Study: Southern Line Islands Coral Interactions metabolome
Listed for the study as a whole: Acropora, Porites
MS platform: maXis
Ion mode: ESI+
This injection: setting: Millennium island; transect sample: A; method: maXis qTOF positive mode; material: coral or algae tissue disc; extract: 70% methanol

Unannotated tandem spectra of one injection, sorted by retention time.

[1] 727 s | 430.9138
      m/z   rel_int
-------------------
 155.0623        17
 158.9630       100
 181.0911        22
 226.9531        29
 229.0516        19
 233.0784        18
 237.1496        18
 255.1740        19
 275.1810        18
 277.1390        20
 277.9879        19
 295.1081        19
 307.1859        20
 345.2755        18
 357.2567        23
 361.2820        20
 363.2178        18
 388.4450        19
 416.2798        19
 429.2563        24
 429.2828        28
 429.3175        27

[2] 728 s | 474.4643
      m/z   rel_int
-------------------
 115.0771        43
 123.0431        51
 135.0033        70
 153.0489        42
 172.1165        69
 172.9881        42
 183.1082        44
 198.0861        41
 201.9509        44
 209.1155        40
 291.1586        90
 325.1086        40
 338.8777        41
 349.1994        44
 361.2366        76
 404.2344        41
 419.2576        43
 429.2687       100
 429.3249        49
 458.3344        63
 471.3206        56
 472.2343        42

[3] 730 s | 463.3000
      m/z   rel_int
-------------------
 106.0723        10
 111.1139        10
 121.0639        12
 156.0761        12
 175.0738        11
 191.0221        10
 192.1212        12
 232.0776        11
 263.1625        11
 287.1329        21
 325.0625        10
 337.1583        11
 363.2847        11
 364.2924        12
 373.3319        15
 391.2945        11
 443.3465        22
 461.2212        17
 461.2796        45
 461.3180        33
 461.3619        19
 463.3005       100

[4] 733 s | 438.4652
      m/z   rel_int
-------------------
 114.0900        32
 119.0472        32
 123.0433        60
 123.0831        39
 125.1541        37
 160.0905        34
 161.1348        37
 164.0788        30
 172.1695        59
 186.1837        39
 193.0813        60
 193.1606        32
 200.2018        30
 233.1530        32
 265.1464        32
 289.0958        31
 301.1788        33
 308.2245        34
 337.3642        39
 401.2324        32
 410.7326        39
 438.4608       100

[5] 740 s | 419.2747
      m/z   rel_int
-------------------
 155.0710        14
 159.0896        14
 179.0695        15
 193.0829        22
 232.0933        15
 249.1831        13
 267.1266        13
 277.1304        14
 277.1687        16
 285.0688        14
 291.1158        14
 293.1371        17
 301.3442        13
 329.1807        13
 349.1897        14
 353.1803        14
 361.1948        14
 376.3075        13
 417.1943        20
 417.2525        25
 417.2946        16
 419.2717       100

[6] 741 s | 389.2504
      m/z   rel_int
-------------------
 147.1110         5
 150.1269         5
 163.0655         4
 188.9787         7
 205.1305         5
 218.1433         5
 237.1050         4
 263.0922         5
 275.1725         6
 287.1765         5
 294.2110         5
 298.2875         5
 319.1338         4
 321.2101         4
 325.1710         5
 333.1568         6
 370.1976         5
 373.1945         5
 373.2329         6
 386.3466         5
 387.2323        14
 389.2502       100

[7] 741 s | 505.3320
      m/z   rel_int
-------------------
 123.0410        12
 134.0320         8
 165.0949         8
 181.0872         9
 209.0738         8
 221.1076         9
 305.2021         9
 319.1444        13
 348.3087         8
 349.2045        10
 407.2625         8
 416.3135         8
 416.3906         8
 486.4101        10
 502.3571        13
 502.4178        12
 503.2843        14
 503.3215        27
 503.3789        14
 503.4603        12
 503.4974        11
 505.3344       100

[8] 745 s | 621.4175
      m/z   rel_int
-------------------
  44.9030        13
 155.1156        12
 158.9610        22
 195.1070        13
 226.9514        28
 268.9448        14
 277.1568        12
 286.2966        12
 307.1591        12
 322.1201        15
 353.2326        16
 365.3004        15
 392.3195        13
 417.0363        18
 484.2928        12
 491.2556        12
 552.3055        13
 552.3523        21
 618.4353        12
 618.4670        16
 619.3878        26
 621.4177       100

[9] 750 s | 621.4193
      m/z   rel_int
-------------------
 183.1006        17
 197.0767        27
 211.0950        18
 226.9472        29
 254.2785        18
 265.1384        25
 273.1510        19
 282.3112        29
 285.0710        18
 306.1993        20
 311.1438        17
 317.1371        20
 352.8893        18
 361.2362        19
 365.2115        17
 371.2574        18
 420.2191        17
 586.8848        18
 590.8936        19
 619.3909        49
 619.8922        20
 621.4174       100

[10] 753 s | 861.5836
      m/z   rel_int
-------------------
 132.1125        18
 139.1139        18
 208.1077        18
 226.9509        27
 245.0808        20
 263.0854        19
 271.9757        21
 292.1523        22
 318.1493        18
 362.9276        22
 373.7634        20
 379.1946        18
 417.2273        19
 421.1883        19
 421.4088        19
 430.9140        26
 522.5960        63
 523.5981        32
 645.5562        19
 742.8733        19
 860.0621        22
 861.5833       100

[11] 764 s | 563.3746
      m/z   rel_int
-------------------
  97.0798        10
 151.1449        15
 158.9613        51
 226.9465       100
 236.1334        10
 263.1264        10
 282.3117        76
 283.3137        13
 284.2878        12
 323.1791        11
 363.1725        16
 495.2909        12
 499.3774        11
 501.4168        11
 520.5728        67
 520.6556        11
 521.5945        15
 548.5707        14
 549.5797        18
 561.3594        38
 561.4147        15
 563.3717        88

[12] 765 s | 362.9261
      m/z   rel_int
-------------------
 136.0414        12
 158.9631        60
 169.1233        13
 210.0814        10
 217.1236        10
 221.1496        10
 226.9458        17
 233.1185        11
 259.1577        10
 263.1944        10
 287.1855        11
 295.0947        15
 303.1494        14
 303.2222        13
 307.1721        14
 321.1517        10
 343.1559        11
 343.1965        11
 360.3557        14
 361.2216        68
 361.2672       100
 361.3119        14

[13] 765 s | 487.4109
      m/z   rel_int
-------------------
 123.1156        52
 130.0545        21
 138.0311        21
 158.9610        28
 223.0970        24
 235.1315        39
 279.9329        21
 369.2165        24
 373.2276        21
 375.2661        21
 377.2334        21
 401.1958        24
 403.2597        21
 421.2034        21
 452.3030        24
 482.3004        25
 484.2666        23
 485.2547        23
 485.3086        31
 485.3363        36
 485.3904        41
 487.4038       100

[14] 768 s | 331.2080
      m/z   rel_int
-------------------
  91.0525         8
 103.9513         7
 120.0829         8
 126.1533        11
 161.0132         9
 177.0839         8
 197.8801         9
 199.0999        11
 205.1181         7
 209.0707         9
 214.1606         9
 219.0258         8
 240.2689        11
 241.2695         8
 245.0341         8
 273.1027         9
 273.1422         7
 275.1556         7
 277.1335        10
 288.1518         9
 329.1881         8
 331.2077       100

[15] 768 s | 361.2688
      m/z   rel_int
-------------------
 129.0761        36
 133.1026        33
 135.1124        30
 151.0940        34
 158.9600       100
 165.1177        31
 179.0625        33
 180.9813        42
 187.1443        33
 213.1104        41
 226.9513        45
 230.8244        36
 237.1078        30
 241.1613        33
 244.1656        38
 249.1136        41
 249.1796        31
 304.1595        36
 317.2057        36
 319.2437        32
 359.2082        65
 359.3561        30

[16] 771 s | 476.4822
      m/z   rel_int
-------------------
 145.0231         8
 153.0479        13
 205.0443         8
 267.1268        12
 279.0390         9
 279.1222         8
 389.3358         8
 413.3359         9
 417.2551        12
 417.2832        11
 417.3808         9
 429.2741        11
 431.2492        12
 431.3467        11
 473.2822        13
 473.3267        11
 473.3781        13
 474.2416         9
 474.3214        12
 474.3652        10
 474.3992        12
 476.4822       100

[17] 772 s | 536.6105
      m/z   rel_int
-------------------
 176.0426        15
 185.0761        18
 209.0802        21
 254.2879        26
 282.3142        26
 285.1807        15
 293.1919        18
 309.1514        16
 321.2003        24
 324.1462        17
 363.3074        15
 424.7798        15
 469.3634        15
 492.5481        22
 495.2675        15
 533.3317        20
 533.3615        21
 533.4082        18
 533.4413        15
 534.5632        23
 534.5953        21
 536.6129       100

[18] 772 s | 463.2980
      m/z   rel_int
-------------------
 103.9944        11
 122.0367        11
 123.1208        12
 137.0610        12
 180.0928        11
 214.2134        11
 228.2364        11
 242.2556        10
 259.1342        11
 281.2184        10
 319.1703        11
 327.2425        11
 349.1943        10
 361.2314        11
 363.1974        11
 403.3224        11
 405.2267        11
 445.2843        13
 460.4479        16
 461.2811        68
 461.3609        25
 463.2987       100

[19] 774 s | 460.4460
      m/z   rel_int
-------------------
 111.0071        47
 123.0451        38
 149.0919        43
 155.1153        42
 157.0823        41
 169.0433        42
 191.0606        39
 225.1235        39
 232.1413        44
 253.1314        49
 266.2777        46
 275.9648        42
 313.2001        84
 320.1827        43
 328.1234        45
 333.2157        40
 347.1883        44
 389.2484       100
 399.6856        49
 403.1933        39
 458.3260        52
 460.4411        61

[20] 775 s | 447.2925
      m/z   rel_int
-------------------
 107.0460         4
 163.0675         7
 173.0177         6
 175.9517         4
 236.1337         5
 237.1441         5
 243.0294         5
 246.8063         5
 249.1036         5
 264.1253         5
 277.0997         8
 345.1795         4
 359.2195         6
 359.2761         6
 387.2782         5
 399.2390         5
 401.2944         5
 405.1912         5
 445.2570         6
 445.3536        11
 445.3603         9
 447.2894       100

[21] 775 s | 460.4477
      m/z   rel_int
-------------------
 158.9586        52
 161.0532        52
 176.0811        55
 193.0828        55
 217.1031        56
 218.9137        48
 237.1471        64
 257.0315        49
 276.1265        48
 291.1176        52
 293.2173        52
 331.1839        54
 361.1989        62
 364.2237        48
 389.2429        76
 401.2665        83
 403.2060        49
 413.2597        53
 441.3187        71
 443.3461        76
 458.2657        52
 458.3271       100

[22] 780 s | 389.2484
      m/z   rel_int
-------------------
 165.0829         7
 188.1421         7
 216.9980         7
 217.1006         7
 225.1087         6
 242.9882         9
 243.0499         6
 270.2616         6
 276.1667         7
 283.2668         6
 286.7546         7
 289.1356         7
 292.2337         9
 303.1605         9
 317.1726         8
 321.1631         9
 331.1903         7
 331.2516         6
 333.1724         8
 354.2655         7
 387.2299        20
 389.2498       100

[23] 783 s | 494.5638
      m/z   rel_int
-------------------
 111.1135         7
 153.0519         9
 158.9598        20
 165.1220         8
 172.1100         8
 205.0772         8
 226.9490        47
 237.1128         8
 254.2813         8
 267.1609         8
 359.2034        12
 429.2466         8
 431.2406         8
 434.2424         8
 457.1161         8
 458.7376         8
 491.2646         8
 491.3260        13
 492.2881        16
 492.4139         8
 492.5207        13
 494.5615       100

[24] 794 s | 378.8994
      m/z   rel_int
-------------------
 158.9613        64
 159.9941        53
 163.1486        49
 174.9368        87
 175.1237        53
 181.1107        65
 183.0902        60
 189.1231        57
 194.9370        50
 207.1293        49
 242.9231        92
 251.1244        97
 253.1312        49
 262.8557        56
 313.1733        67
 319.1470        51
 333.1682        50
 349.8359        56
 376.2543        55
 377.1718       100
 377.2273        85
 377.2534       100

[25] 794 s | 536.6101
      m/z   rel_int
-------------------
 133.0587        18
 137.0568        16
 153.0498        16
 193.0796        18
 221.0714        17
 282.8913        18
 283.8093        18
 297.1773        18
 308.8633        20
 318.7915        18
 332.8958        20
 337.8455        21
 359.0913        18
 362.9373        17
 363.7929        28
 372.8781        20
 396.8636        17
 445.2873        20
 455.2712        17
 514.8452        17
 534.2863        20
 536.6147       100

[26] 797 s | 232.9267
      m/z   rel_int
-------------------
  96.9195        21
 107.0855        18
 108.0288        28
 112.9194        20
 120.9810        22
 127.8851        27
 130.9339        26
 132.0005        21
 140.9182        49
 142.9072        25
 142.9525        19
 155.0413        20
 158.9258       100
 161.9846        26
 176.9378        38
 177.9299        23
 191.1408        22
 194.9542        21
 203.0342        21
 211.0989        28
 214.9075        21
 227.0812        20

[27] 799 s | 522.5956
      m/z   rel_int
-------------------
 132.9282        19
 232.9248        17
 234.9367        19
 242.9977        21
 267.0973        16
 268.2305        16
 300.9124        17
 326.1297        16
 333.8779        17
 335.1953        16
 340.8088        17
 388.8399        15
 390.3312        17
 403.3155        19
 416.7910        19
 433.2913        22
 441.2238        18
 458.8467        24
 463.2608        16
 477.1580        15
 477.2733        16
 522.5981       100

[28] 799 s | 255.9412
      m/z   rel_int
-------------------
 131.0008        22
 132.9649        25
 139.0080        28
 140.9131        51
 142.9405        20
 142.9619        29
 158.9273       100
 159.9367        39
 160.9173        24
 166.9772        24
 171.1045        20
 174.8793        34
 176.9303        27
 181.1085        32
 186.9267        32
 188.8609        28
 190.8987        29
 197.9446        42
 200.8675        23
 204.9757        23
 212.9681        29
 245.8074        25

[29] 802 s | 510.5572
      m/z   rel_int
-------------------
  97.9390        34
 139.0951        29
 188.9182        30
 220.8676        27
 220.9150        29
 223.0887        27
 251.1375        34
 254.2888        56
 268.0250        33
 269.1340        43
 283.1396        34
 296.1494        38
 314.8527        33
 325.3500        29
 339.8465        55
 358.7941        29
 408.8138        31
 473.1965        30
 508.3321        33
 508.5926        45
 509.0189        36
 510.5597       100

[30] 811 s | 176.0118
      m/z   rel_int
-------------------
  97.9981        49
 106.9907       100
 111.9696        30
 116.9218        39
 116.9746        29
 120.9502        34
 122.9481        37
 122.9658        41
 123.0474        33
 125.9365        44
 134.9389        37
 136.9672        50
 138.9660        41
 140.1015        36
 140.9478        40
 144.0992        49
 147.0891        34
 152.9344        40
 154.8982        39
 156.9655        31
 159.9667        30
 167.0336        45

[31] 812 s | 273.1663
      m/z   rel_int
-------------------
 127.0760        31
 128.9518        23
 134.1010        34
 135.9465        29
 136.9136        30
 143.8580        31
 152.9467        36
 155.9197        38
 166.0781        24
 177.0096        29
 185.1213        31
 191.9422        31
 196.8846        62
 198.9336       100
 207.0352        20
 211.8628        33
 216.9306        22
 224.9266        22
 234.9497        37
 247.1133        22
 254.1809        30
 262.9530        29

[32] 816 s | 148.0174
      m/z   rel_int
-------------------
  96.9391        36
 104.0062        49
 123.9611        50
 133.0761       100
 135.1056        39

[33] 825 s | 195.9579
      m/z   rel_int
-------------------
  45.0430        36
  99.0015        32
 120.9392        32
 120.9547        31
 123.0783        33
 138.9576        31
 139.0340         8
 142.0090        30
 142.1039         4
 142.8642        23
 148.9389        33
 154.8974        15
 156.9661        89
 170.9169        19
 170.9559        38
 174.9714       100
 175.8991        35
